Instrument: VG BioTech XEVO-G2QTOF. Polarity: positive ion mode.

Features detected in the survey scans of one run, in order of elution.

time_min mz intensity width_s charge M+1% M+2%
14.02 172.981 1.2e2 3 - - -
14.04 97.968 3.2e2 17 - - -
14.04 187.965 2.1e2 4 - - -
14.04 125.962 1.2e2 5 - - -
14.05 149.930 1.4e2 5 - - -
14.05 89.936 1.2e2 4 - - -
14.06 147.932 1.4e2 5 - - -
14.09 258.890 2.5e2 8 - - -
14.09 100.933 1.8e2 3 - - -
14.09 263.869 1.4e2 6 - - -
14.09 161.972 1.8e2 6 - - -
14.10 172.978 1.4e2 6 - - -
14.11 89.940 1.5e2 1 - - -
14.12 164.951 2.0e2 3 - - -
14.14 117.933 3.3e2 5 - - -
14.14 154.989 1.9e2 12 - - -
14.14 262.855 1.4e2 4 - - -
14.15 142.960 4.1e2 11 - - -
14.17 100.932 1.8e2 3 - - -
14.17 157.996 1.2e2 7 - - -
14.18 241.885 2.9e2 4 - - -
14.18 161.969 2.0e2 2 - - -
14.18 139.988 1.2e2 3 - - -
14.18 107.950 4.0e2 14 - - -
14.18 164.948 2.0e2 5 - - -
14.19 199.986 1.4e2 4 - - -
14.19 183.962 1.2e2 2 - - -
14.19 183.987 1.6e2 1 - - -
14.19 131.976 1.4e2 2 - - -
14.20 117.931 2.8e2 4 - - -
14.20 161.974 2.0e2 3 - - -
14.20 235.869 1.3e2 3 - - -
14.20 184.985 4.4e2 7 - - -
14.20 154.966 2.0e2 3 - - -
14.23 145.957 2.3e2 3 - - -
14.24 107.953 2.5e2 3 - - -
14.24 258.883 2.0e2 3 - - -
14.24 172.976 1.4e2 5 - - -
14.24 183.991 1.3e2 3 - - -
14.24 241.888 2.0e2 4 - - -
